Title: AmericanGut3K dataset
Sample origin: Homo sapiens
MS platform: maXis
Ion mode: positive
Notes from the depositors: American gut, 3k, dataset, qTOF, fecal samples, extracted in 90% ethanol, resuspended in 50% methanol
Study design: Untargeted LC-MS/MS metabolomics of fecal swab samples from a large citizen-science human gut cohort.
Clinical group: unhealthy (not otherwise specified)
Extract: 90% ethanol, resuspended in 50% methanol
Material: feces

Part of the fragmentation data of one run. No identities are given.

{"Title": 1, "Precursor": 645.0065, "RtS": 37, "mz_array": [108.0433,181.0432,197.8894,272.8545,295.0630,312.9543,320.3029,341.9990,352.3954,390.9385,397.1026,479.9557,491.5147,492.4621,492.5228,498.7714,534.0025,570.1077,578.0695,589.9901,624.9454,642.9982], "intensity_array": [86,44,86,53,47,97,61,61,50,72,47,64,44,50,69,50,100,69,56,86,50,81]}

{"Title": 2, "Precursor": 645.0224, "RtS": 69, "mz_array": [221.9943,312.9138,313.9526,337.1597,355.9183,411.4295,427.9911,443.3011,482.9534,513.4616,519.0139,527.2197,535.9337,584.7704,602.0488,610.0414,641.5138,643.2558,643.4035,645.0129], "intensity_array": [32,28,25,18,24,24,29,22,20,36,18,21,25,31,25,27,28,21,24,100]}

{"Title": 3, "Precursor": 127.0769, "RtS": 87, "mz_array": [81.0684,84.9579,86.9575,102.9623,109.0623,114.0152,120.9791,127.0766], "intensity_array": [27,24,6,5,19,7,6,100]}

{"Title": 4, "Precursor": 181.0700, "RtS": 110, "mz_array": [91.0535,93.0679,97.9683,113.9648,116.9465,139.9693,145.0166,153.9828,163.0604,164.0712,168.0633,181.0711], "intensity_array": [8,8,8,10,6,10,8,7,6,8,7,100]}

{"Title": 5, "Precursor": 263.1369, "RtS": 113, "mz_array": [102.0523,132.1013,136.9325,175.0360,177.0342,197.0412,208.1054,227.1098,256.8775,261.1337,263.1340], "intensity_array": [6,6,7,5,7,4,6,6,6,100,25]}

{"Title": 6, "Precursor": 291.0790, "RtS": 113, "mz_array": [95.0239,133.0176,157.9768,164.9828,165.0599,171.0222,173.1311,177.0400,182.0817,194.0839,197.0106,214.8968,227.2049,239.0183,239.0775,246.9044,252.0888,252.9563,264.8627,265.1012,289.0900,289.1742], "intensity_array": [22,17,19,14,16,14,17,46,13,17,19,14,15,14,15,14,20,17,17,16,100,17]}

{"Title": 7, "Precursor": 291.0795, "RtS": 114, "mz_array": [93.0629,124.9931,132.0620,133.0117,136.9805,175.0264,177.0473,189.0415,190.9903,205.0145,207.0622,215.8327,221.0644,232.0939,239.0817,245.0074,249.0345,251.0137,251.0816,257.3204,265.0944,289.0893], "intensity_array": [11,18,12,18,13,12,14,11,12,20,20,14,19,12,13,12,10,14,17,13,16,100]}

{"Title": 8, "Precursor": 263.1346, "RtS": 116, "mz_array": [261.1299,263.1345], "intensity_array": [100,22]}

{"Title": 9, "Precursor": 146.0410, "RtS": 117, "mz_array": [74.9748,91.0230,104.0313,113.0349,115.0073,126.0443,127.0774,131.0012,133.0330,135.0509,146.0409], "intensity_array": [6,10,10,10,10,23,6,8,25,16,100]}

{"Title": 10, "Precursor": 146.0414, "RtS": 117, "mz_array": [82.0711,91.0210,98.9829,107.0033,111.0172,112.9979,113.0350,119.0380,125.0214,126.0434,133.0313,133.9829,134.0119,135.0485,142.0375,146.0405], "intensity_array": [7,12,10,8,10,12,33,12,9,47,35,10,11,41,23,100]}

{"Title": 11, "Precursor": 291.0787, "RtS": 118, "mz_array": [105.0689,129.9697,133.0196,150.0521,160.1182,174.9036,174.9965,177.0378,187.0294,191.0080,207.0781,221.0672,225.1027,226.0718,246.1255,248.0845,250.0364,251.0695,255.0020,265.0983,289.0886,291.0793], "intensity_array": [7,5,10,6,6,5,7,5,5,5,7,15,5,5,6,6,5,5,6,13,100,89]}

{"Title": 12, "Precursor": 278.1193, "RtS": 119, "mz_array": [84.0454,118.9586,155.0700,187.0750,193.0400,233.0428,233.1293,234.9946,239.0427,241.0360,253.0099,254.9500,259.1126,260.9658,261.9828,269.1262,275.1201,276.1168,278.1158], "intensity_array": [10,10,12,21,16,9,11,14,13,15,12,12,17,11,9,10,17,100,26]}

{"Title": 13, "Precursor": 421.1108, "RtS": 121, "mz_array": [98.9743,131.0109,137.0900,149.0083,167.0250,185.0848,209.1055,249.0246,277.0356,279.1211,301.0869,319.0870,321.1686,335.2017,341.1158,356.0624,362.0895,382.0216,404.1202,413.9716,419.2110,421.1075], "intensity_array": [11,13,6,7,8,11,7,10,8,7,11,11,7,11,9,7,8,8,9,8,12,100]}

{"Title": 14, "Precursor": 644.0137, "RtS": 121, "mz_array": [253.0513,287.0788,310.0398,329.0962,335.0240,362.0238,424.1262,429.8890,466.5326,477.9936,521.0679,526.1030,526.7155,549.4731,555.9410,579.2385,587.1363,592.9513,597.6644,641.0043,641.5071,644.0074], "intensity_array": [9,7,7,11,8,6,8,8,8,8,6,8,7,7,10,7,7,7,16,14,7,100]}

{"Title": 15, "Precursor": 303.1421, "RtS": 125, "mz_array": [113.0622,119.0837,131.0015,141.0511,162.0331,177.9670,225.1075,251.9668,268.0053,273.0955,279.9934,296.9844,301.1264,303.1410], "intensity_array": [11,6,6,6,4,6,6,7,8,11,10,7,7,100]}

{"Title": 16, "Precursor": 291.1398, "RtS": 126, "mz_array": [107.0485,154.9080,164.9484,170.9668,219.0683,231.0335,233.0419,250.9231,259.1158,267.0606,270.9266,289.2054,291.1417], "intensity_array": [9,5,7,9,5,6,5,8,65,5,12,6,100]}

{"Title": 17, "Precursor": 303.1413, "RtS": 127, "mz_array": [89.0479,91.0503,158.1209,174.8279,198.9640,211.1094,212.9810,215.0703,217.1069,219.0027,227.9870,228.0347,236.0029,239.1734,244.9868,269.1483,275.0855,283.0136,283.9370,301.0517,301.2039,303.1399], "intensity_array": [7,6,4,5,6,4,5,5,5,4,4,4,9,6,5,5,5,9,4,4,5,100]}

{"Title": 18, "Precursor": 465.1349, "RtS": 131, "mz_array": [126.0901,149.0052,150.9966,156.0191,167.0489,178.0939,208.1498,209.0809,214.0299,219.2749,237.0701,243.1177,244.1964,263.0686,331.7206,340.2376,368.9936,395.2464,413.0002,423.1060,463.1961,465.1349], "intensity_array": [6,5,5,6,8,6,6,5,6,6,6,5,10,6,6,5,6,5,5,6,7,100]}

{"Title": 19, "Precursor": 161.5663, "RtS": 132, "mz_array": [91.0200,102.9682,107.0449,118.0718,119.0012,126.0420,137.9813,139.0511,148.0556,149.0319,152.9925], "intensity_array": [14,12,12,9,11,53,10,100,44,16,10]}

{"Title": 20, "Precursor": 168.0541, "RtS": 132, "mz_array": [84.9576,98.9718,113.0321,114.9688,126.0482,130.9990,133.0307,139.0522,143.9929,145.0036,145.1021,148.0567,149.0583,155.0215,155.0443,161.9866,163.0288,168.0546], "intensity_array": [10,4,3,4,4,3,4,25,4,3,3,16,3,3,5,2,5,100]}

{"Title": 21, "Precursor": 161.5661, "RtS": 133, "mz_array": [88.9522,113.0363,119.0029,123.0784,125.8731,126.0431,130.0329,135.0441,137.0112,137.0332,139.0164,139.0513,143.0672,145.0174,148.0542,155.0251,156.0271], "intensity_array": [6,23,7,5,5,67,10,14,24,6,10,100,7,12,75,7,8]}

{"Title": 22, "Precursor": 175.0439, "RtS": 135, "mz_array": [98.0109,103.0331,113.0277,128.9219,132.1015,132.9806,134.9290,142.0374,146.0422,152.0309,155.0311,155.0453,173.0803,175.0443], "intensity_array": [7,6,6,4,8,9,9,8,22,5,6,9,4,100]}

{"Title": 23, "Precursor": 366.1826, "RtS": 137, "mz_array": [133.9672,170.0011,199.0292,216.9176,219.1451,228.9759,231.0370,292.0693,301.1207,304.0097,304.1074,319.1046,347.0835,347.1668,348.1700,349.0485,349.1741,350.0473,357.2356,359.2403,364.1765,366.1830], "intensity_array": [5,4,5,4,4,4,4,4,3,7,5,5,6,100,24,4,8,3,4,4,5,36]}

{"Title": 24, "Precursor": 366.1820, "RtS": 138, "mz_array": [175.0832,179.0688,195.0638,195.0927,196.0382,205.0069,234.9057,240.9982,283.0121,287.0308,302.0045,321.1297,330.9941,347.1600,348.1727,350.7327,364.1669,366.1864], "intensity_array": [8,7,7,7,6,11,10,6,7,7,8,10,6,100,38,5,5,58]}

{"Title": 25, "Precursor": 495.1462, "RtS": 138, "mz_array": [99.9856,117.0869,133.0802,134.0935,151.0419,153.0702,201.1057,215.0272,244.0394,253.0389,264.0707,315.0695,364.1012,439.9943,449.9934,450.2618,458.1219,461.9529,463.8158,493.1201,493.1538,495.1474], "intensity_array": [4,4,4,5,5,7,5,5,4,7,4,4,4,6,4,5,8,5,7,6,15,100]}

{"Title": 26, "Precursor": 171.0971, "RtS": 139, "mz_array": [82.0598,83.0878,105.0431,110.0558,130.0013,136.1131,137.0560,148.0162,149.9342,155.9758,160.0764,161.0102,171.0976], "intensity_array": [9,6,11,7,8,13,9,7,10,5,9,7,100]}

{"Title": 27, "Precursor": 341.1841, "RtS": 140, "mz_array": [106.0657,114.0611,155.1067,158.0632,175.9985,182.1176,184.0763,200.9880,213.1180,214.0611,214.1273,227.1260,237.1389,253.1315,274.1144,284.0471,294.1622,295.1474,303.8604,316.9009,339.1476,341.1869], "intensity_array": [7,9,8,7,7,8,9,14,9,10,9,8,9,14,8,9,16,15,9,8,8,100]}

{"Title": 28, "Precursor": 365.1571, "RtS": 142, "mz_array": [106.0485,107.0456,134.0652,149.0274,157.0528,161.0621,171.1389,187.1150,207.0536,249.9196,291.0245,295.0145,305.1598,321.1378,331.0157,341.9300,342.3640,347.1764,348.0384,350.1795,363.1607,365.1572], "intensity_array": [2,2,1,1,2,2,1,1,2,1,2,1,1,2,3,2,2,3,1,2,37,100]}

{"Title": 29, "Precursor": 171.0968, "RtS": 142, "mz_array": [95.0487,102.9702,130.0028,136.1141,143.9783,146.0568,158.0525,159.0670,160.0677,169.0622,171.0966], "intensity_array": [6,5,4,3,4,11,4,6,7,5,100]}

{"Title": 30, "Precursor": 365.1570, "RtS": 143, "mz_array": [305.1564,363.1624,365.1579], "intensity_array": [9,100,83]}

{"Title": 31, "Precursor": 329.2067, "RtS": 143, "mz_array": [87.0428,89.0589,90.0625,107.0688,133.0853,134.0882,177.1116,178.1147,221.1387,239.1495,283.1745,327.2012,329.2050], "intensity_array": [4,100,7,3,98,8,40,4,7,7,8,97,5]}

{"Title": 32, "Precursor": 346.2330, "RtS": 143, "mz_array": [89.0588,133.0853,134.0894,177.1119,183.0782,221.1380,239.1488,283.1761,327.2009,328.2044,329.2051,344.2292], "intensity_array": [38,40,6,16,6,5,3,3,100,31,5,6]}

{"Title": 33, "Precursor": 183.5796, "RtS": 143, "mz_array": [97.9672,98.9702,113.9614,117.0392,126.0454,126.9643,135.0504,137.0114,139.0105,139.0522,141.9526,145.0149,148.0565,159.9705,161.0241,161.0649,162.0740,163.0266,163.0624,171.9123,179.0182,181.0374], "intensity_array": [9,3,8,3,19,5,4,4,5,28,6,15,31,11,4,100,5,15,9,5,3,5]}

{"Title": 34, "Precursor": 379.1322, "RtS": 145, "mz_array": [319.1367,320.1350,377.1416,379.1347], "intensity_array": [19,4,100,36]}

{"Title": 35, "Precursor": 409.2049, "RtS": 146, "mz_array": [126.0653,166.0711,183.1444,189.0398,191.0694,248.0846,261.0196,289.0353,306.0438,347.1945,349.1614,356.2164,362.1999,363.3334,365.1382,380.9758,389.2208,390.2013,391.1970,392.1979,407.1875,409.2040], "intensity_array": [2,2,2,2,5,2,3,3,2,3,2,2,2,2,3,3,2,3,34,7,27,100]}

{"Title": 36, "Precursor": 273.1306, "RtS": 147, "mz_array": [107.0486,128.0613,137.0078,170.1134,174.0349,174.1665,199.0045,214.9138,216.1585,253.1954,253.9745,254.0959,273.1315], "intensity_array": [12,4,3,3,4,3,3,4,6,4,6,4,100]}

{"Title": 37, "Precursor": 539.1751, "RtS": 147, "mz_array": [177.1085,199.0270,209.9731,211.0666,240.1466,256.9751,302.0460,329.1219,362.9912,389.0267,391.1782,419.1451,419.2236,420.2281,437.1475,437.2355,460.2029,469.5121,479.0780,480.0029,537.1588,539.1725], "intensity_array": [2,2,2,2,4,2,2,2,2,2,2,2,13,3,2,5,2,2,2,2,2,100]}

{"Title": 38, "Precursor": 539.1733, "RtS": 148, "mz_array": [153.9279,206.0537,215.0474,239.0881,251.0856,252.0918,292.0720,299.0717,318.1963,388.2501,405.1401,419.2218,420.7218,421.1892,435.2386,439.2438,451.1306,489.2127,496.0004,537.1477,537.1852,539.1742], "intensity_array": [3,3,4,3,4,5,3,3,4,4,3,12,3,5,5,4,3,3,3,5,5,100]}

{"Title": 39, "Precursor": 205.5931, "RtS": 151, "mz_array": [100.9894,113.0351,119.0007,126.0434,130.0457,135.0490,135.1149,139.0502,143.0013,145.0155,148.0560,161.0639,163.0285,174.0695,181.0354,181.0835,183.0778,184.0793,189.0393,190.0885], "intensity_array": [4,5,3,14,4,7,3,27,3,18,18,76,19,3,14,3,100,6,9,3]}

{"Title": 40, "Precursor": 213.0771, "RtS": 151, "mz_array": [89.0611,114.9680,116.9697,117.0372,138.0327,139.0523,146.0425,147.0384,160.0485,161.0471,161.0697,162.0126,163.0257,163.0973,167.0603,172.0807,178.9971,183.0753,184.0589,205.0182,207.0105,213.0795], "intensity_array": [6,6,9,7,12,7,5,38,5,5,15,5,5,6,5,9,14,18,6,12,5,100]}

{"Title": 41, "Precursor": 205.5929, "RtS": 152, "mz_array": [100.9887,104.0310,108.0452,123.9933,126.0438,139.0497,142.9147,148.0526,149.0363,161.0640,162.0637,163.0248,165.9078,168.0494,174.0686,181.0363,183.0777,184.0813,185.0281,186.8099,190.0025,203.9252], "intensity_array": [7,14,6,11,21,16,6,12,5,80,10,27,5,6,7,17,100,8,6,7,6,5]}

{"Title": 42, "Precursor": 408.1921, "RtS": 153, "mz_array": [349.1828,350.1872,408.1924], "intensity_array": [57,9,100]}

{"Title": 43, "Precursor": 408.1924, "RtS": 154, "mz_array": [349.1833,350.1862,408.1927], "intensity_array": [51,8,100]}

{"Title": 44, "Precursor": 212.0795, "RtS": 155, "mz_array": [115.0052,125.9849,131.0005,139.0515,141.0498,143.9962,148.0588,151.0304,152.1077,152.9937,155.0432,161.0658,168.0525,169.1206,181.0384,181.0736,182.9868,183.0771,184.9684,190.0690,207.0521,212.0809], "intensity_array": [3,4,3,7,3,5,7,2,3,3,3,15,3,3,2,5,3,25,2,3,7,100]}

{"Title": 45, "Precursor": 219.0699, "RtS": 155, "mz_array": [91.0555,97.1038,129.0913,132.9803,139.0513,146.0416,148.0558,155.0478,156.0560,159.0689,160.9906,161.0631,162.0309,168.0519,176.9309,177.0019,182.0616,190.0694,191.0728,192.0113,203.0545,219.0703], "intensity_array": [4,5,6,5,5,11,6,9,5,6,4,15,5,21,4,4,6,20,5,4,4,100]}

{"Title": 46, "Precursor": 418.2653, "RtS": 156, "mz_array": [87.0422,103.0385,117.0515,127.0726,131.0746,147.0642,163.0938,177.1118,191.0910,235.1163,279.1411,305.1555,306.1587,313.1935,323.1652,353.1805,354.1873,363.1635,364.1680,399.1860,401.1849,416.2131], "intensity_array": [12,100,7,5,6,19,15,7,18,20,10,9,6,6,7,52,10,81,16,54,7,69]}

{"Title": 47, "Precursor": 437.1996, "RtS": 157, "mz_array": [97.0597,134.0775,216.1226,216.9237,226.0481,234.1308,246.0428,271.0270,277.0882,311.9391,318.1590,331.3877,349.1827,360.8693,367.9661,375.1603,379.1160,379.1902,380.0617,434.8043,435.1474,435.2161], "intensity_array": [17,17,15,18,24,19,20,22,15,20,20,17,35,19,29,29,20,28,24,27,23,100]}

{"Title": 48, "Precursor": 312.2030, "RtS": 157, "mz_array": [87.0423,89.0549,119.0748,123.0788,131.0730,133.0831,165.0003,167.1028,175.0954,190.1076,209.1359,211.0871,221.1329,241.0719,263.1454,275.0877,282.1634,291.0788,294.2166,295.1717,296.1766,312.2032], "intensity_array": [29,20,18,9,22,16,13,9,13,10,8,11,9,11,9,13,9,14,11,22,26,100]}

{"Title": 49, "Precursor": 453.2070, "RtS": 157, "mz_array": [111.0302,127.0775,151.0419,156.9860,181.0448,199.0967,234.0897,267.9436,292.8983,293.1086,308.9453,351.9062,363.1168,375.9810,385.0097,397.1213,406.4831,418.8272,451.2179,453.2088], "intensity_array": [1,1,1,1,1,1,1,1,1,1,1,1,1,1,1,1,1,1,20,100]}

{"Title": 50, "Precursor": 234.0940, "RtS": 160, "mz_array": [107.0176,126.0416,139.0510,147.0377,151.1192,152.0603,152.0993,161.0645,163.0284,174.0723,183.0782,193.9926,196.0847,203.0753,205.0107,205.0911,207.0552,212.0801,221.0711,225.0595,230.9385,234.0941], "intensity_array": [1,3,6,5,2,4,1,13,3,5,18,1,3,3,2,20,3,6,2,2,2,100]}

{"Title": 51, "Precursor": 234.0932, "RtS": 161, "mz_array": [95.0847,104.0272,126.0424,138.0519,138.9357,139.0499,146.0389,148.0583,161.0651,174.0733,181.0377,182.0493,183.0784,191.9954,196.0828,203.0739,205.0506,205.0900,206.0702,207.0578,225.1010,234.0937], "intensity_array": [2,2,7,3,3,10,2,4,16,5,5,3,14,3,3,2,2,14,2,5,2,100]}

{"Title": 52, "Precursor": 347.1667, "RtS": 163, "mz_array": [86.0950,89.0569,105.0669,118.0810,122.0301,168.0694,184.1247,186.0189,189.0759,235.0377,245.9484,273.1322,279.0575,287.0917,297.1088,300.1325,303.0957,312.9571,328.1430,345.0597,345.1494,347.1671], "intensity_array": [8,4,4,4,4,5,5,5,4,6,6,7,4,5,5,6,5,6,6,4,5,100]}

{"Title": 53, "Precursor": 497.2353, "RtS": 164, "mz_array": [217.1097,233.0676,271.1037,278.9894,394.2196,446.9940,451.2031,456.0834,495.1615,495.1944,495.2439,495.3023,497.2359], "intensity_array": [1,1,1,1,1,1,1,1,1,1,10,1,100]}

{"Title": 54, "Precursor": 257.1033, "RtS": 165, "mz_array": [89.0591,125.0257,138.0304,146.0425,147.0370,148.0340,160.0453,160.9881,161.0453,178.9987,182.0592,182.8436,195.1418,204.0715,205.0161,205.0756,210.0591,219.0254,223.0060,223.0247,249.0402,257.1048], "intensity_array": [7,9,7,9,36,5,30,7,5,12,17,8,5,25,19,6,6,5,5,6,8,100]}

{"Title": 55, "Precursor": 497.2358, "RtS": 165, "mz_array": [437.2360,495.2413,497.2384], "intensity_array": [12,100,17]}

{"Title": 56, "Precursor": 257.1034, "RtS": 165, "mz_array": [146.0399,147.0356,152.0624,160.0468,161.0577,163.0264,168.0513,174.0761,182.0552,183.0771,190.1462,195.0543,203.0748,205.0152,205.0894,205.1225,223.0260,225.0885,227.1021,249.0403,251.0840,257.1023], "intensity_array": [28,59,20,16,14,13,19,13,24,53,13,13,21,22,77,16,22,17,26,19,13,100]}

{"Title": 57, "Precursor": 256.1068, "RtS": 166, "mz_array": [138.0311,139.0536,147.0379,160.0455,161.0647,163.0286,168.0507,181.0667,182.0598,183.0768,196.0859,204.0806,205.0148,205.0898,207.0554,225.0897,227.1018,233.0684,234.0951,249.0419,251.0819,256.1080], "intensity_array": [4,5,9,5,26,4,4,7,4,12,7,5,7,15,6,7,6,4,4,5,9,100]}

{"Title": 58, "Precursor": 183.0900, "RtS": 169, "mz_array": [81.0684,97.9684,101.0253,113.9640,123.9682,131.9725,136.0772,137.0076,141.9590,142.0629,159.9691,164.0685,165.0688,166.0691,168.0676,172.0595,178.9788,183.0919], "intensity_array": [4,10,4,7,2,3,9,3,2,3,14,9,3,2,4,3,3,100]}

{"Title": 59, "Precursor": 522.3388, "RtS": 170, "mz_array": [89.0588,133.0853,177.1117,221.1377,265.1645,271.1302,459.2783,503.3063,504.3100,505.3111,520.3329,522.3353], "intensity_array": [36,40,20,7,4,6,3,100,22,5,88,4]}

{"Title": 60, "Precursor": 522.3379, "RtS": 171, "mz_array": [87.0431,89.0587,133.0853,134.0887,177.1117,221.1383,265.1621,271.1302,459.2826,503.3059,504.3092,505.3112,520.3321,522.3384], "intensity_array": [4,37,43,3,20,6,4,4,3,100,21,5,85,5]}
